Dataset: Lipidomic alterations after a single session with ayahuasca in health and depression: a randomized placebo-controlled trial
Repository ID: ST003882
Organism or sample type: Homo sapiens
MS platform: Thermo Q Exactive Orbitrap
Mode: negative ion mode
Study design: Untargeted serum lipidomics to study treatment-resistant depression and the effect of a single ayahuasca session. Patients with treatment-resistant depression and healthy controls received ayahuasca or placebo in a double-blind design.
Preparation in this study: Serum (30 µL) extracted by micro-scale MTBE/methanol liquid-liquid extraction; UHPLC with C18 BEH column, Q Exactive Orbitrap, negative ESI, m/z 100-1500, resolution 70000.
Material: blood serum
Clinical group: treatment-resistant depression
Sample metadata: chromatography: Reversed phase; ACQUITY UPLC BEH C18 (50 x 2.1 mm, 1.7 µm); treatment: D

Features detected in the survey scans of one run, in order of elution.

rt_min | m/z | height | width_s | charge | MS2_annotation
11.27 | 751.5688 | 1.4e7 | 17 | 1 |
11.27 | 901.5857 | 3.3e6 | 16 | 1 |
11.27 | 762.5994 | 1.6e6 | 18 | - |
11.27 | 985.5978 | 1.4e6 | 14 | 1 |
11.27 | 379.2525 | 7.6e5 | 74 | - |
11.27 | 801.8067 | 7.3e5 | 9 | - |
11.27 | 842.5928 | 7.0e5 | 11 | - |
11.27 | 871.5926 | 6.2e5 | 8 | 1 |
11.28 | 775.6131 | 8.2e7 | 18 | 1 |
11.28 | 778.5874 | 2.3e7 | 21 | 1 |
11.28 | 926.6325 | 5.1e6 | 16 | - |
11.28 | 829.5848 | 2.9e6 | 14 | 1 |
11.28 | 928.5996 | 2.6e6 | 12 | 1 |
11.28 | 715.5857 | 1.9e6 | 17 | - |
11.28 | 865.6074 | 1.5e6 | 13 | 1 |
11.28 | 895.6376 | 1.2e6 | 11 | 1 |
11.28 | 979.6039 | 1.1e6 | 7 | - |
11.28 | 538.9986 | 8.7e5 | 75 | - |
11.28 | 799.5536 | 7.4e5 | 16 | - |
11.28 | 722.5134 | 6.3e5 | 9 | - |
11.29 | 804.6469 | 1.5e6 | 17 | - |
11.29 | 857.6147 | 1.1e6 | 13 | - |
11.29 | 961.5519 | 6.5e5 | 14 | 1 |
11.30 | 763.5993 | 7.6e5 | 22 | - |
11.32 | 925.6304 | 6.6e6 | 17 | - |
11.32 | 927.6323 | 2.8e6 | 16 | - |
11.32 | 761.5979 | 2.5e6 | 20 | - |
11.32 | 619.6396 | 7.6e5 | 7 | 1 |
11.33 | 777.6165 | 2.1e7 | 17 | 1 |
11.33 | 803.6443 | 2.4e6 | 17 | - |
11.33 | 716.5890 | 1.5e6 | 16 | 1 |
11.33 | 806.6179 | 7.1e5 | 17 | 1 |
11.33 | 858.6173 | 6.9e5 | 14 | - |
11.34 | 841.5907 | 9.1e5 | 9 | - |
11.34 | 633.6554 | 7.3e5 | 9 | 1 |
11.34 | 980.6057 | 7.1e5 | 11 | - |
11.34 | 805.6485 | 6.6e5 | 13 | - |
11.34 | 849.6311 | 5.9e5 | 17 | - |
11.35 | 843.8538 | 6.4e5 | 8 | 1 |
11.42 | 661.6872 | 6.7e5 | 8 | 1 |
11.44 | 675.7020 | 7.5e5 | 7 | 1 |
11.51 | 703.7334 | 6.0e5 | 8 | - |
11.52 | 137.0275 | 8.5e5 | 57 | - |
11.60 | 467.3119 | 9.6e5 | 4 | - |
11.61 | 393.2678 | 1.0e6 | 103 | - |
11.65 | 198.0481 | 6.5e5 | 81 | - |
11.70 | 315.1450 | 8.2e5 | 103 | - |
11.80 | 365.2670 | 1.9e6 | 141 | - |
11.80 | 185.1547 | 9.3e5 | 113 | - |
11.80 | 415.2338 | 6.5e5 | 68 | - |
11.83 | 339.2902 | 1.3e6 | 78 | - |
11.83 | 431.2285 | 7.4e5 | 74 | - |
11.83 | 387.2026 | 7.0e5 | 95 | - |
11.83 | 331.1762 | 6.6e5 | 85 | - |
11.83 | 445.2440 | 6.1e5 | 79 | - |
11.84 | 155.0713 | 8.5e5 | 122 | - |
11.85 | 317.1605 | 9.1e5 | 106 | - |
11.86 | 199.1703 | 2.1e6 | 131 | - | C12H23O2-
11.90 | 465.4310 | 6.3e5 | 82 | - |
11.91 | 357.1919 | 6.8e5 | 90 | - |
11.92 | 297.2799 | 7.0e5 | 76 | - |
11.93 | 373.1868 | 8.0e5 | 90 | - |
11.95 | 241.2173 | 3.1e6 | 122 | - |
11.95 | 345.1555 | 6.8e5 | 99 | - |
11.96 | 241.1082 | 1.0e6 | 102 | - |
11.97 | 293.1759 | 2.0e6 | 106 | - |
11.97 | 213.1860 | 1.4e6 | 98 | - |
11.97 | 185.0819 | 7.5e5 | 108 | - |
11.98 | 283.1916 | 7.6e5 | 96 | - |
11.98 | 250.1449 | 6.0e5 | 101 | - |
12.00 | 242.1762 | 7.4e5 | 95 | - |
12.01 | 227.2016 | 3.6e6 | 108 | - | C14H27O2-
12.01 | 259.1187 | 6.1e5 | 104 | - |
12.03 | 213.1497 | 2.0e6 | 110 | - |
12.03 | 407.1867 | 1.4e6 | 110 | - |
12.03 | 201.1132 | 9.5e5 | 103 | - | C10H17O4-
12.03 | 467.3125 | 8.9e5 | 7 | - |
12.04 | 297.2435 | 2.5e6 | 91 | - |
12.04 | 337.2361 | 1.5e6 | 127 | 1 |
12.04 | 421.2994 | 1.2e6 | 97 | - |
12.04 | 271.2280 | 7.4e5 | 80 | - |
12.04 | 271.1189 | 7.3e5 | 107 | - |
12.04 | 169.0870 | 6.1e5 | 98 | - |
12.05 | 283.2643 | 2.2e7 | 111 | - |
12.05 | 255.2330 | 1.8e7 | 112 | - |
12.05 | 659.5502 | 1.8e6 | 84 | 1 |
12.05 | 269.2123 | 9.8e5 | 90 | - | C16H29O3-
12.05 | 423.3844 | 8.6e5 | 90 | - |
12.05 | 199.0976 | 7.6e5 | 100 | - |
12.05 | 301.1656 | 6.5e5 | 75 | - |
12.05 | 401.2182 | 6.5e5 | 99 | - |
12.07 | 215.0925 | 1.1e6 | 120 | - |
12.09 | 300.2626 | 9.0e5 | 91 | - |
12.09 | 369.3009 | 7.3e5 | 77 | - |
12.11 | 171.1390 | 2.6e6 | 162 | - |
12.11 | 327.2540 | 7.6e5 | 97 | - |
12.13 | 256.2364 | 3.0e6 | 98 | - |
12.13 | 255.1967 | 1.9e6 | 95 | - |
12.13 | 269.2487 | 1.9e6 | 102 | - |
12.13 | 273.1345 | 1.0e6 | 110 | - |
12.13 | 143.0713 | 7.8e5 | 118 | - |
12.13 | 341.1959 | 7.2e5 | 83 | - |
12.13 | 257.1032 | 6.5e5 | 103 | - |
12.13 | 403.1971 | 6.1e5 | 93 | - |
12.14 | 284.2677 | 4.3e6 | 102 | - |
12.14 | 259.1552 | 7.3e5 | 105 | - |
12.14 | 285.2072 | 7.0e5 | 97 | - |
12.14 | 144.0454 | 6.5e5 | 114 | - |
12.14 | 228.2049 | 6.4e5 | 72 | - |
12.15 | 243.1237 | 8.3e5 | 108 | - |
12.16 | 381.3374 | 1.1e6 | 77 | - |
12.17 | 171.1027 | 1.6e6 | 127 | - | C9H15O3-
12.20 | 417.2122 | 1.1e6 | 112 | 1 |
12.21 | 281.2487 | 1.2e6 | 93 | - |
12.21 | 359.1713 | 7.2e5 | 104 | - |
12.21 | 325.3112 | 6.0e5 | 75 | - |
12.22 | 297.1530 | 6.8e6 | 108 | - |
12.22 | 312.1721 | 3.0e6 | 110 | - |
12.22 | 405.2678 | 6.8e5 | 88 | - |
12.22 | 243.1601 | 6.3e5 | 93 | - |
12.23 | 299.2591 | 3.7e6 | 109 | - |
12.23 | 207.0121 | 2.0e6 | 120 | - |
12.23 | 329.1606 | 7.3e5 | 106 | - |
12.23 | 317.1968 | 7.0e5 | 72 | - |
12.25 | 375.2026 | 6.0e5 | 83 | - |
12.26 | 257.1396 | 8.1e5 | 105 | - |
12.29 | 265.1480 | 2.7e6 | 97 | - | C12H25O4S-
12.31 | 209.9689 | 6.3e5 | 57 | - |
12.32 | 333.1556 | 6.0e5 | 54 | - |
12.33 | 185.0277 | 2.0e6 | 105 | - | C8H9O3S-
12.33 | 217.1081 | 7.7e5 | 117 | - |
12.35 | 393.1711 | 1.3e6 | 127 | - |
12.35 | 331.1399 | 6.9e5 | 100 | - |
12.37 | 299.1496 | 8.0e5 | 102 | - |
12.37 | 241.1445 | 7.0e5 | 90 | - |
12.37 | 766.5394 | 6.4e5 | 24 | - |
12.38 | 379.1549 | 6.7e5 | 107 | - |
12.40 | 325.1842 | 1.8e7 | 113 | - | C18H29O3S-
12.40 | 124.9914 | 1.2e7 | 86 | - |
12.41 | 139.0070 | 1.6e6 | 110 | - | C3H7O4S-
12.41 | 129.0557 | 1.1e6 | 119 | - | C6H9O3-
12.41 | 421.2027 | 7.4e5 | 97 | - |
12.49 | 313.1649 | 1.1e6 | 97 | - |
12.51 | 255.1239 | 6.4e5 | 70 | - |
12.54 | 124.9914 | 1.2e7 | 10 | - |
12.58 | 298.1565 | 1.2e6 | 100 | - |
12.58 | 279.0392 | 1.1e6 | 125 | - |
12.62 | 126.9872 | 6.3e5 | 107 | - |
12.69 | 340.2031 | 1.9e6 | 99 | - |
12.73 | 311.1687 | 1.8e7 | 109 | - | C17H27O3S-
12.73 | 124.9914 | 1.3e7 | 10 | - |
12.73 | 339.1998 | 9.8e6 | 105 | - | C19H31O3S-
12.73 | 112.9856 | 6.4e6 | 169 | - | C2F3O2-
12.73 | 158.9754 | 4.8e6 | 108 | - |
12.73 | 326.1877 | 3.4e6 | 108 | - |
12.73 | 115.9207 | 3.2e6 | 115 | - |
12.73 | 686.5691 | 1.5e6 | 16 | 1 |
12.73 | 776.6155 | 9.9e5 | 4 | - |
12.73 | 510.3285 | 8.5e5 | 42 | - |
12.73 | 778.5868 | 8.3e5 | 4 | - |
12.73 | 100.9336 | 7.4e5 | 93 | - |
12.73 | 670.5739 | 7.0e5 | 11 | - |
12.77 | 124.9914 | 1.1e7 | 6 | - |
12.82 | 327.1803 | 1.1e6 | 99 | - |
12.82 | 497.1672 | 6.3e5 | 39 | - |
12.82 | 260.9462 | 6.3e5 | 15 | - |
12.88 | 239.0961 | 1.1e6 | 82 | - |
12.89 | 248.0800 | 6.7e5 | 32 | - |
12.92 | 209.9490 | 3.6e7 | 16 | 1 |
12.92 | 124.9914 | 1.1e7 | 7 | - |
12.92 | 182.9300 | 3.2e6 | 15 | 1 |
12.92 | 204.0000 | 7.7e5 | 34 | - |
12.92 | 230.9147 | 7.1e5 | 9 | - |
12.93 | 485.3062 | 6.8e5 | 25 | - |
12.95 | 129.0193 | 7.0e5 | 41 | - |
12.95 | 353.1372 | 6.0e5 | 42 | - |
12.96 | 365.1373 | 6.2e5 | 76 | - |
12.99 | 171.8887 | 6.6e5 | 13 | - |
13.00 | 198.9076 | 7.4e5 | 19 | - |
13.02 | 225.9266 | 1.6e6 | 23 | - |
13.02 | 483.3098 | 1.4e6 | 38 | - |
13.04 | 273.0982 | 7.7e5 | 10 | - |
13.07 | 513.3021 | 1.6e6 | 25 | 1 |
13.07 | 195.9331 | 1.2e6 | 36 | - |
13.07 | 116.9286 | 7.6e5 | 94 | - |
13.08 | 441.2630 | 1.2e7 | 25 | 1 |
13.08 | 468.2817 | 8.2e6 | 25 | 1 | C21H42NO10-
13.12 | 202.9968 | 1.0e6 | 21 | - |
13.12 | 245.1030 | 9.6e5 | 23 | - |
13.12 | 168.9141 | 8.8e5 | 29 | - |
13.12 | 355.0104 | 7.0e5 | 23 | - |
13.14 | 443.2594 | 4.7e6 | 24 | 1 |
13.14 | 269.0884 | 1.2e6 | 94 | - |
13.15 | 353.0136 | 1.4e6 | 26 | 1 |
13.15 | 591.2800 | 6.6e5 | 14 | - |
13.17 | 137.0274 | 8.1e5 | 11 | - |
13.19 | 118.9695 | 1.1e6 | 22 | - |
13.20 | 173.0454 | 1.2e6 | 72 | - |
13.20 | 229.1080 | 7.7e5 | 36 | - |
13.21 | 119.9470 | 3.1e6 | 35 | - |
13.21 | 159.0662 | 1.2e6 | 117 | - |
13.21 | 276.9587 | 6.9e5 | 21 | - |
13.23 | 465.3073 | 2.4e7 | 25 | 1 |
13.23 | 143.9913 | 2.7e6 | 26 | - |
13.23 | 519.2791 | 1.6e6 | 20 | 1 |
13.23 | 383.9837 | 1.1e6 | 21 | - |
13.23 | 143.0210 | 7.3e5 | 26 | - |
13.24 | 116.9725 | 3.2e6 | 23 | - |
13.24 | 301.9806 | 1.3e6 | 30 | - |
13.24 | 121.9441 | 9.4e5 | 35 | - |
13.24 | 280.9793 | 6.9e5 | 13 | - |
13.24 | 143.0349 | 6.7e5 | 19 | - |
13.25 | 157.0505 | 2.0e6 | 14 | - |
13.25 | 362.9817 | 1.0e6 | 14 | - |
13.25 | 405.2861 | 8.2e5 | 21 | - |
13.25 | 469.0291 | 7.9e5 | 12 | - |
13.26 | 387.0261 | 2.4e6 | 14 | 1 |
13.26 | 520.9704 | 7.9e5 | 15 | - |
13.26 | 230.0280 | 7.5e5 | 11 | - |
13.27 | 305.0231 | 4.4e6 | 16 | - |
13.27 | 358.9615 | 8.1e5 | 20 | - |
13.27 | 465.9867 | 5.9e5 | 18 | - |
13.28 | 141.0169 | 7.7e7 | 43 | 1 |
13.28 | 223.0200 | 4.3e6 | 21 | - |
13.28 | 145.0506 | 3.6e6 | 21 | 1 |
13.28 | 227.0530 | 8.5e5 | 12 | - |
13.29 | 219.9775 | 3.9e6 | 56 | - |
13.29 | 545.0154 | 1.9e6 | 16 | 1 |
13.29 | 438.9676 | 1.6e6 | 17 | - |
13.29 | 451.2917 | 1.5e6 | 19 | - |
13.29 | 176.9809 | 1.1e6 | 21 | - |
13.29 | 750.5448 | 6.4e5 | 9 | 1 |
13.31 | 463.0124 | 5.0e6 | 19 | 1 |
13.31 | 627.0183 | 8.6e5 | 12 | - |
13.31 | 574.9654 | 7.1e5 | 12 | - |
13.32 | 356.9648 | 2.1e6 | 21 | - |
13.32 | 447.0349 | 6.4e5 | 20 | - |
13.33 | 381.0091 | 1.2e7 | 23 | - |
13.33 | 775.6128 | 1.4e6 | 4 | 1 |
13.33 | 540.3214 | 1.2e6 | 43 | - |
13.33 | 778.5871 | 7.8e5 | 7 | - |
13.34 | 192.9585 | 7.5e6 | 39 | 1 |
13.34 | 291.0077 | 6.2e5 | 14 | - |
13.35 | 452.2943 | 7.0e5 | 11 | - |
13.37 | 400.9983 | 1.2e6 | 16 | 1 |
13.37 | 394.9814 | 8.1e5 | 11 | - |
13.37 | 606.9855 | 7.8e5 | 13 | - |
13.38 | 274.9619 | 2.0e6 | 26 | - |
13.38 | 514.9540 | 7.8e5 | 16 | - |
13.38 | 530.9996 | 6.6e5 | 14 | - |
13.38 | 818.5915 | 6.2e5 | 27 | - |
13.39 | 127.0012 | 3.7e6 | 16 | - |
13.39 | 442.9796 | 2.2e6 | 11 | - |
13.39 | 448.9966 | 1.3e6 | 14 | - |
13.39 | 459.9700 | 7.7e5 | 15 | - |
13.39 | 478.9851 | 7.3e5 | 11 | - |
13.39 | 434.9321 | 6.6e5 | 11 | - |
13.39 | 213.0256 | 6.6e5 | 13 | - |
13.39 | 427.0022 | 6.0e5 | 8 | - |
13.40 | 202.9874 | 1.2e7 | 23 | - |
13.40 | 284.9905 | 3.7e6 | 12 | - |
13.40 | 366.9934 | 2.4e6 | 13 | 1 |
13.40 | 524.9826 | 1.8e6 | 10 | 1 |
13.40 | 352.9290 | 1.3e6 | 13 | - |
13.40 | 432.9507 | 1.1e6 | 17 | - |
13.40 | 254.9487 | 1.1e6 | 14 | - |
13.40 | 377.9667 | 1.0e6 | 16 | - |
13.41 | 270.9261 | 6.6e5 | 12 | - |
13.41 | 352.9447 | 6.4e5 | 9 | - |
13.43 | 283.0286 | 6.7e6 | 26 | 1 |
13.43 | 236.9922 | 3.1e6 | 16 | - |
13.43 | 360.9766 | 2.8e6 | 15 | 1 |
13.43 | 187.0098 | 1.9e6 | 17 | 1 |
13.43 | 217.0389 | 1.9e6 | 28 | - |
13.43 | 350.9476 | 1.7e6 | 16 | - |
13.43 | 365.0314 | 1.7e6 | 20 | - |
13.43 | 344.9989 | 1.3e6 | 12 | 1 |
13.43 | 203.9827 | 8.2e5 | 22 | - |
13.43 | 334.9702 | 6.8e5 | 16 | - |
13.43 | 269.0131 | 6.7e5 | 12 | - |
13.43 | 650.9519 | 6.4e5 | 7 | - |
13.44 | 621.0014 | 2.6e6 | 17 | 1 |
13.44 | 476.9845 | 1.9e6 | 11 | 1 |
13.44 | 568.9480 | 1.4e6 | 11 | 1 |
13.44 | 379.0035 | 9.6e5 | 6 | 1 |
13.44 | 600.9688 | 7.9e5 | 9 | - |
13.44 | 203.9907 | 7.8e5 | 21 | - |
13.45 | 299.0060 | 3.3e7 | 28 | 1 |
13.45 | 456.9954 | 1.6e7 | 17 | 1 |
13.45 | 538.9983 | 6.4e6 | 17 | 1 |
13.45 | 378.9850 | 1.6e6 | 18 | 1 |
13.45 | 574.9501 | 8.8e5 | 8 | 1 |
13.46 | 201.0255 | 4.2e7 | 27 | 1 |
13.46 | 374.9920 | 3.9e7 | 19 | 1 |
13.46 | 359.0146 | 1.3e7 | 17 | 1 |
13.46 | 614.9844 | 5.2e6 | 17 | 1 |
13.46 | 517.0036 | 3.5e6 | 15 | 1 |
13.46 | 696.9875 | 2.3e6 | 18 | 1 |
13.46 | 599.0070 | 1.6e6 | 15 | 1 |
13.46 | 382.0126 | 1.6e6 | 20 | - |
13.46 | 703.0046 | 8.8e5 | 16 | - |
13.46 | 396.9829 | 8.5e5 | 12 | - |
13.46 | 302.9989 | 8.0e5 | 25 | - |
13.46 | 656.9557 | 7.4e5 | 9 | - |
13.46 | 672.9339 | 6.8e5 | 9 | - |
13.46 | 501.0262 | 6.1e5 | 14 | - |
13.47 | 441.0176 | 3.5e6 | 17 | 1 |
13.47 | 523.0207 | 1.9e6 | 14 | 1 |
13.47 | 681.0098 | 7.9e5 | 11 | 1 |
13.47 | 778.9907 | 7.7e5 | 16 | - |
13.47 | 460.9883 | 6.4e5 | 17 | - |
13.49 | 532.9813 | 5.9e6 | 17 | 1 |
13.49 | 220.9958 | 5.3e6 | 28 | - |
13.49 | 605.0239 | 6.0e5 | 11 | - |
13.51 | 217.0029 | 2.3e8 | 28 | 1 |
13.51 | 203.0230 | 5.6e6 | 26 | - |
13.51 | 224.9927 | 6.5e5 | 16 | - |
13.52 | 343.0370 | 1.4e6 | 15 | - |
13.52 | 203.0295 | 8.7e5 | 20 | - |
13.52 | 778.5870 | 6.2e5 | 8 | - |
13.56 | 690.9705 | 1.2e6 | 16 | 1 |
13.56 | 216.9942 | 1.1e6 | 28 | - |
13.56 | 772.9738 | 1.0e6 | 15 | - |
13.58 | 115.0400 | 6.7e5 | 10 | - |
13.58 | 217.0871 | 6.0e5 | 15 | - |
13.60 | 219.0069 | 2.6e6 | 29 | 1 |
13.63 | 132.8678 | 1.3e6 | 15 | - |
13.65 | 134.8650 | 8.0e5 | 14 | - |
13.73 | 123.9020 | 8.4e5 | 16 | - |
13.77 | 254.9492 | 1.0e6 | 7 | - |
13.77 | 276.9312 | 9.9e5 | 6 | - |
13.77 | 194.9280 | 9.8e5 | 6 | - |
13.77 | 200.9451 | 6.2e5 | 7 | - |
13.79 | 146.9659 | 1.9e7 | 13 | - |
